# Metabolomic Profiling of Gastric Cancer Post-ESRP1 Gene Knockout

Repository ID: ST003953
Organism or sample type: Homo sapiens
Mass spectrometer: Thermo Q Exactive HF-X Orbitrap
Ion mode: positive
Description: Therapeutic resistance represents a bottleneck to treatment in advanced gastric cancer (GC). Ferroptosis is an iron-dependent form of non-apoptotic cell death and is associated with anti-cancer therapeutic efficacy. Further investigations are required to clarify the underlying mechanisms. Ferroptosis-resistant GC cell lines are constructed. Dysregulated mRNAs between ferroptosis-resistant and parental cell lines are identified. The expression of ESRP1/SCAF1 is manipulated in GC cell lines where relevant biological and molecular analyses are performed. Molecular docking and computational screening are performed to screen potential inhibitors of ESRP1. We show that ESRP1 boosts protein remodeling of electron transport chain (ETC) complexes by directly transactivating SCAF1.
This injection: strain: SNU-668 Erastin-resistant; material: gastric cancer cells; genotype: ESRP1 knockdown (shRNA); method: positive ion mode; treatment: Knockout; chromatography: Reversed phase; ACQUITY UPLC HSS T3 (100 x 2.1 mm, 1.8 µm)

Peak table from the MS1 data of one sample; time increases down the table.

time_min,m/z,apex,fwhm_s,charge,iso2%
4.50,593.058,8.8e5,17,-,-
4.51,222.112,2.2e6,145,-,-
4.51,792.244,1.5e6,4,-,-
4.52,88.112,7.9e6,6,-,-
4.52,186.149,2.6e6,4,-,-
4.52,84.067,2.2e6,3,-,-
4.52,646.770,1.3e6,3,-,-
4.52,100.025,1.1e7,3,-,-
4.52,95.045,9.6e6,2,-,-
4.52,565.924,1.2e6,8,-,-
4.53,280.263,3.3e6,63,-,-
4.53,646.913,9.4e5,6,-,-
4.53,123.117,7.7e5,6,-,-
4.55,94.065,1.2e6,8,-,-
4.55,647.055,9.0e5,13,-,-
4.55,238.107,1.1e6,4,-,-
4.56,792.076,9.8e5,7,-,-
4.57,100.025,1.1e7,3,-,-
4.58,74.033,3.1e6,2,-,-
4.58,566.426,2.4e6,3,1,-
4.58,592.807,7.9e5,5,-,-
4.59,102.092,1.1e7,5,-,-
4.59,114.074,8.5e6,6,-,-
4.59,149.048,1.4e6,152,-,-
4.59,754.230,1.1e6,3,-,-
4.59,792.242,9.4e5,4,-,-
4.59,792.409,8.7e5,8,-,-
4.59,722.368,8.6e5,1,2,-
4.59,71.030,2.7e6,53,-,-
4.60,102.092,9.8e6,2,-,-
4.61,542.288,8.4e5,9,-,-
4.61,638.727,7.7e5,3,-,-
4.62,100.025,1.1e7,3,-,-
4.62,439.716,1.5e6,4,2,-
4.62,566.174,9.9e5,8,-,-
4.62,74.033,3.2e6,6,-,-
4.62,300.803,1.1e6,3,-,-
4.63,114.074,8.2e6,3,-,-
4.63,754.062,7.7e5,7,-,-
4.64,83.086,5.4e6,18,-,-
4.64,141.006,4.7e6,51,-,-
4.64,193.654,1.1e6,12,-,-
4.65,100.025,1.2e7,7,-,-
4.65,646.482,1.1e6,6,-,-
4.66,309.126,7.0e6,7,1,-
4.66,568.541,8.4e5,5,-,-
4.66,94.065,1.2e6,6,-,-
4.67,88.112,8.7e6,8,-,-
4.70,123.055,1.4e6,65,-,-
4.70,679.208,1.0e6,6,-,-
4.70,114.073,8.4e6,3,-,-
4.70,353.116,2.4e6,4,1,-
4.72,132.102,8.1e6,21,-,-
4.72,646.626,1.5e6,4,-,-
4.73,114.074,8.8e6,3,-,-
4.73,88.112,7.9e6,3,-,-
4.73,339.237,4.9e6,15,-,-
4.73,507.774,1.3e6,3,-,-
4.73,82.014,1.2e7,11,1,-
4.74,130.017,4.6e6,4,-,-
4.74,734.130,1.3e6,2,-,-
4.75,102.092,1.2e7,7,-,-
4.75,140.055,3.4e6,45,-,-
4.75,377.193,9.0e5,17,-,-
4.75,362.222,8.8e5,14,-,-
4.77,356.263,5.3e6,15,1,-
4.77,291.160,1.7e6,3,-,-
4.77,508.024,1.4e6,3,-,-
4.77,340.240,8.6e5,22,-,-
4.77,100.025,1.2e7,2,-,-
4.77,103.112,8.2e6,22,-,-
4.77,204.105,6.8e6,5,1,6
4.77,361.219,4.9e6,15,-,-
4.77,559.344,3.7e6,3,1,-
4.77,125.112,1.7e6,64,-,-
4.77,508.275,8.4e5,10,-,-
4.78,132.102,8.0e6,20,-,-
4.79,79.055,8.3e5,32,-,-
4.80,82.524,7.9e5,5,-,-
4.81,114.074,8.2e6,3,-,-
4.81,74.033,3.7e6,11,-,-
4.81,104.062,1.7e6,3,-,-
4.83,163.133,2.7e6,7,-,-
4.83,185.115,1.6e6,5,-,-
4.83,82.551,8.4e5,14,-,-
4.84,88.113,8.6e6,6,-,-
4.84,303.173,4.0e6,3,-,-
4.84,151.028,8.1e5,17,-,-
4.86,114.074,8.7e6,5,-,-
4.87,88.112,9.7e6,5,-,-
4.87,84.096,2.5e6,9,-,-
4.87,350.253,7.9e5,31,-,-
4.88,91.058,2.4e6,54,-,-
4.89,476.234,9.3e5,3,-,-
4.89,82.524,8.2e5,4,-,-
4.89,828.254,8.0e5,2,-,-
4.91,74.033,4.0e6,9,-,-
4.91,405.245,1.7e6,9,-,-
4.91,383.263,9.6e5,10,-,-
4.91,790.408,9.3e5,7,-,-
4.92,677.494,8.5e5,4,-,-
4.93,266.195,2.0e6,3,-,-
4.93,167.089,7.8e5,31,-,-
4.94,103.112,7.7e6,8,-,-
4.94,84.096,2.3e6,4,-,-
4.94,135.080,1.6e6,4,-,-
4.94,299.148,1.0e6,3,-,-
4.94,181.576,9.1e5,3,-,-
4.94,367.123,8.6e5,3,-,-
4.94,88.112,8.7e6,2,-,-
4.95,333.201,1.8e6,3,-,-
4.96,82.014,1.3e7,6,1,-
4.98,84.067,2.5e6,3,-,-
4.98,94.544,1.9e6,4,-,-
4.98,94.028,9.0e5,21,-,-
4.98,136.001,8.2e5,42,-,-
4.98,355.062,1.6e6,4,-,-
4.99,104.062,1.8e6,6,-,-
4.99,94.065,1.2e6,8,-,-
5.02,677.350,7.7e5,6,-,-
5.05,84.068,2.1e6,5,-,-
5.05,95.047,1.6e6,8,-,-
5.05,585.754,9.5e5,2,-,-
5.08,88.112,1.1e7,11,-,-
5.09,91.045,2.7e6,65,-,-
5.09,830.669,9.3e5,4,-,-
5.09,82.014,1.3e7,7,-,-
5.09,104.061,2.3e6,8,-,-
5.09,89.545,8.8e5,13,-,-
5.10,102.092,1.4e7,17,-,-
5.10,143.107,8.3e5,13,-,-
5.11,830.919,9.1e5,4,-,-
5.12,310.310,1.2e6,17,-,-
5.15,819.381,9.3e5,3,-,-
5.16,100.025,1.3e7,12,-,-
5.16,82.014,1.3e7,3,-,-
5.18,251.001,1.0e6,65,-,-
5.19,242.057,1.2e6,3,-,-
5.19,323.217,2.4e6,3,1,-
5.23,102.092,1.4e7,9,-,-
5.23,333.201,1.2e6,3,-,-
5.23,84.096,2.5e6,8,-,-
5.24,88.112,1.1e7,5,-,-
5.24,238.089,5.4e6,4,1,-
5.25,171.149,7.3e6,6,1,-
5.25,95.048,1.7e6,2,-,-
5.27,100.025,1.3e7,9,-,-
5.28,775.745,8.2e5,3,3,-
5.28,82.535,7.8e5,11,-,-
5.29,301.140,1.0e6,33,-,-
5.30,117.991,2.5e6,100,-,-
5.30,92.043,7.7e5,35,-,-
5.30,252.108,1.3e6,4,-,-
5.30,94.029,1.1e6,11,-,-
5.30,94.050,1.1e6,2,-,-
5.30,82.524,8.6e5,11,-,-
5.30,170.075,8.2e5,21,-,-
5.31,218.983,1.9e6,9,-,-
5.31,223.092,9.5e5,9,-,-
5.31,216.195,9.2e5,2,-,-
5.34,100.025,1.3e7,3,-,-
5.34,88.112,1.2e7,9,-,-
5.35,94.065,1.3e6,8,-,-
5.37,100.025,1.3e7,8,-,-
5.37,419.261,8.6e6,14,1,-
5.37,435.234,1.7e6,13,-,-
5.37,397.279,6.7e6,11,1,-
5.37,200.164,1.1e6,3,-,-
5.38,111.010,4.0e6,121,-,-
5.38,261.030,2.7e6,76,-,-
5.38,231.970,1.7e6,57,-,-
5.39,102.022,2.3e6,80,-,-
5.39,174.185,1.4e6,4,-,-
5.40,210.128,1.4e6,6,-,-
5.40,83.048,1.1e6,21,-,-
5.40,582.065,9.5e5,8,-,-
5.41,114.074,7.9e6,4,-,-
5.41,581.815,1.2e6,4,-,-
5.41,130.017,4.9e6,49,-,-
5.41,186.044,1.4e6,21,-,-
5.41,143.048,9.4e5,7,-,-
5.43,306.263,2.4e6,3,1,-
5.43,170.047,7.8e5,17,-,-
5.44,88.991,7.8e5,52,-,-
5.45,88.112,1.2e7,3,-,-
5.45,83.086,6.3e6,42,-,-
5.45,317.189,5.9e6,3,1,-
5.45,463.286,8.5e5,8,-,-
5.46,129.023,1.2e6,88,-,-
5.48,104.061,2.8e6,7,-,-
5.48,225.986,8.4e5,31,-,-
5.48,84.088,7.9e5,10,-,-
5.48,141.113,7.9e5,32,-,-
5.49,179.113,8.1e5,11,-,-
5.50,882.775,8.5e5,2,-,-
5.51,167.013,1.9e6,134,-,-
5.52,883.111,9.7e5,2,-,-
5.53,275.119,1.9e6,11,-,-
5.54,233.968,9.8e5,38,-,-
5.55,102.034,2.2e6,95,-,-
5.55,108.081,8.6e5,22,-,-
5.55,164.042,8.2e5,4,-,-
5.56,243.000,1.4e6,29,-,-
5.56,179.068,1.0e6,19,-,-
5.56,173.078,7.7e5,16,-,-
5.57,170.075,9.0e5,21,-,-
5.58,82.524,1.1e6,5,-,-
5.59,147.050,8.4e6,188,-,-
5.59,91.543,5.8e6,81,-,-
5.59,131.037,9.1e5,50,-,-
5.59,170.057,8.4e5,9,-,-
5.59,104.560,4.6e6,53,-,-
5.59,115.012,1.5e6,82,-,-
5.59,596.253,1.2e6,3,3,-
5.59,158.066,8.8e5,14,-,-
5.60,160.082,4.7e6,71,-,-
5.60,71.030,3.0e6,61,-,-
5.60,95.047,2.3e6,14,-,-
5.60,623.251,1.3e6,3,2,-
5.60,101.045,1.3e6,26,-,-
5.60,882.890,9.2e5,3,2,-
5.60,111.020,8.3e5,5,-,-
5.61,612.266,4.9e6,3,2,-
5.61,161.014,1.3e6,60,-,-
5.61,148.051,1.3e6,143,-,-
5.61,171.043,1.1e6,11,-,-
5.62,119.055,2.0e6,81,-,-
5.62,165.061,8.1e5,32,-,-
5.62,139.527,1.8e6,35,-,-
5.62,111.012,1.2e6,31,-,-
5.63,100.025,1.3e7,6,1,-
5.63,159.017,2.5e6,57,-,-
5.64,160.037,5.9e6,53,-,-
5.64,104.063,2.5e6,6,-,-
5.64,170.057,8.8e5,4,-,-
5.64,266.987,8.7e5,9,-,-
5.65,152.039,6.3e6,68,-,-
5.65,95.546,3.0e6,40,-,-
5.65,117.040,2.1e6,71,-,-
5.65,143.075,1.5e6,46,-,-
5.66,83.039,7.3e6,84,-,-
5.66,83.086,6.3e6,11,1,-
5.66,144.069,4.8e6,74,-,-
5.66,122.097,8.8e5,17,-,-
5.66,130.522,7.9e5,15,-,-
5.66,241.999,4.6e6,67,-,-
5.66,267.012,2.2e6,35,-,-
5.66,92.542,1.4e6,7,-,-
5.66,74.097,1.2e6,31,-,-
5.67,303.077,4.7e6,45,-,-
5.67,285.047,3.6e6,38,-,-
5.67,286.043,3.3e6,31,-,-
5.67,263.028,9.8e5,38,-,-
5.67,329.004,9.8e5,41,-,-
5.67,170.024,7.9e5,12,-,-
5.68,74.531,7.2e6,62,-,-
5.68,124.041,6.7e6,59,1,-
5.68,112.006,4.9e6,93,-,-
5.68,83.015,2.3e6,104,-,-
5.68,92.053,2.3e6,65,-,-
5.68,186.061,1.3e6,41,-,-
5.68,282.005,8.2e5,27,-,-
5.69,141.051,4.1e6,82,-,-
5.69,223.989,2.6e6,56,-,-
5.69,305.074,1.4e6,17,-,-
5.69,94.049,1.3e6,9,-,-
5.69,92.043,8.4e5,21,-,-
5.69,284.046,1.2e7,49,-,-
5.69,265.015,8.2e6,40,1,-
5.69,143.072,3.8e6,58,-,-
5.69,243.997,1.5e6,43,-,-
5.69,187.081,1.4e6,29,-,-
5.69,243.020,1.2e6,37,-,-
5.69,294.049,1.0e6,4,-,-
5.69,152.032,9.8e5,37,-,-
5.69,113.107,8.9e5,42,-,-
5.69,111.061,8.4e5,2,-,-
5.69,309.974,8.1e5,6,-,-
5.70,276.014,4.0e6,49,-,-
5.70,331.216,3.4e6,3,1,-
5.70,84.067,2.6e6,5,-,-
5.70,304.078,1.4e6,29,-,-
5.70,94.029,1.4e6,4,-,-
5.70,100.050,1.0e6,5,-,-
5.71,104.061,2.9e6,12,-,-
5.71,256.983,2.7e6,37,-,-
5.71,154.036,1.5e6,45,-,-
5.71,772.197,8.7e5,5,-,-
5.71,162.079,8.5e5,30,-,-
5.72,74.033,6.9e6,46,-,-
5.72,168.050,2.7e6,59,-,-
5.72,124.044,2.4e6,15,-,-
5.72,89.507,1.1e6,15,-,-
5.72,245.136,1.1e6,16,-,-
5.72,94.065,1.0e6,3,-,-
5.72,89.545,8.9e5,13,-,-
5.73,129.040,5.4e6,96,-,-
5.73,293.048,2.7e6,48,-,-
5.73,102.553,2.2e6,49,-,-
5.73,180.045,1.5e6,73,-,-
5.73,99.029,1.4e6,46,-,-
5.73,83.036,1.3e6,28,-,-
5.73,88.022,1.2e6,2,-,-
5.73,119.988,1.1e6,108,-,-
5.73,262.031,9.5e5,29,-,-
5.73,209.081,8.8e5,24,-,-
5.73,105.061,8.3e5,2,-,-
5.73,161.102,3.1e6,45,-,-
5.73,153.039,2.0e6,38,-,-
5.73,151.028,1.3e6,15,-,-
5.73,161.083,7.9e5,2,-,-
5.74,218.121,1.4e6,3,-,-
5.75,221.138,8.6e5,3,-,-
5.76,177.112,1.2e6,3,-,-
5.76,679.409,7.7e5,2,-,-
5.76,167.994,1.9e6,11,-,-
5.76,84.096,1.7e6,3,-,-
5.78,345.237,5.9e6,3,1,-
5.79,104.061,3.9e6,10,-,-
5.79,255.987,1.4e6,16,-,-
5.79,283.019,1.3e6,26,-,-
5.80,82.014,1.2e7,3,-,-
5.80,89.507,8.8e5,9,-,-
5.81,274.017,6.9e6,48,-,-
5.81,331.204,5.9e6,3,1,-
5.81,239.149,2.8e6,6,-,-
5.81,178.048,2.7e6,85,-,-
5.81,97.001,1.1e6,50,-,-
5.81,146.573,1.1e6,2,-,-
5.81,161.038,9.0e5,29,-,-
5.81,224.990,8.0e5,5,-,-
5.82,171.070,3.8e6,71,-,-
5.82,493.276,3.2e6,10,1,-
5.82,99.980,1.3e6,8,-,-
5.82,291.007,9.8e5,18,-,-
5.83,141.006,9.3e6,58,-,-
5.83,455.320,6.2e6,12,1,-
5.83,138.027,5.9e6,54,-,-
5.83,192.062,4.5e6,33,-,-
5.83,143.004,4.2e6,47,-,-
5.83,157.058,3.9e6,40,1,17
5.83,213.090,2.3e6,13,-,-
5.83,88.022,1.5e6,7,-,-
5.83,190.074,1.3e6,34,-,-
5.83,962.454,1.1e6,3,-,-
5.83,140.025,1.0e6,22,-,-
5.83,521.329,7.9e5,3,-,-
5.83,74.033,4.8e6,6,-,-
5.83,453.343,3.0e6,7,-,-
5.83,160.551,9.0e5,18,-,-
5.83,479.309,8.6e5,13,-,-
5.83,100.050,8.0e5,4,-,-
5.83,239.650,8.0e5,4,-,-
5.84,222.092,2.3e6,14,-,-
5.84,275.018,2.0e6,31,-,-
5.84,214.180,2.0e6,3,-,-
5.84,163.133,9.1e5,8,-,-
5.84,170.107,8.1e5,38,-,-
5.85,94.547,1.3e7,22,-,-
5.85,140.056,8.2e6,40,1,15
5.85,125.038,7.4e6,79,-,-
5.85,188.077,6.0e6,74,1,-
5.85,216.159,3.5e6,3,-,-
5.85,162.034,2.7e6,39,-,-
5.85,104.063,2.1e6,7,-,-
5.85,204.126,1.3e6,27,-,-
5.85,130.074,1.1e6,17,-,-
5.85,203.129,1.1e6,15,-,-
5.85,170.075,9.0e5,6,-,-
5.86,169.046,5.3e6,69,-,-
5.86,74.033,4.9e6,9,-,-
5.86,220.095,4.8e6,36,-,-
5.86,94.544,3.3e6,14,-,-
5.86,184.030,3.3e6,20,-,-
5.86,210.128,1.5e6,11,-,-
5.86,202.065,1.2e6,20,-,-
5.86,278.012,1.1e6,16,-,-
5.86,151.069,1.1e6,21,-,-
5.86,82.540,8.0e5,4,-,-
5.87,230.123,8.0e6,39,1,-
5.87,254.986,4.6e6,45,-,-
5.87,103.051,3.7e6,15,-,-
5.87,74.034,2.9e6,8,-,-
5.87,246.955,2.1e6,12,-,-
5.87,249.155,1.3e6,17,-,-
5.87,285.017,1.2e6,36,-,-
5.87,181.107,1.1e6,8,-,-
5.87,151.042,1.1e6,3,-,-
5.87,170.023,1.1e6,10,-,-
5.87,104.049,9.2e5,6,-,-
5.87,114.559,8.8e5,8,-,-
5.87,139.028,8.4e5,27,-,-
5.87,179.068,7.8e5,13,-,-
5.87,211.092,1.4e7,39,-,-
5.87,415.309,5.1e6,20,1,-
5.87,265.986,2.9e6,35,-,-
5.87,341.222,2.8e6,9,1,-
5.87,244.958,1.9e6,33,-,-
5.87,295.045,1.6e6,43,-,-
5.87,207.107,1.2e6,62,-,-
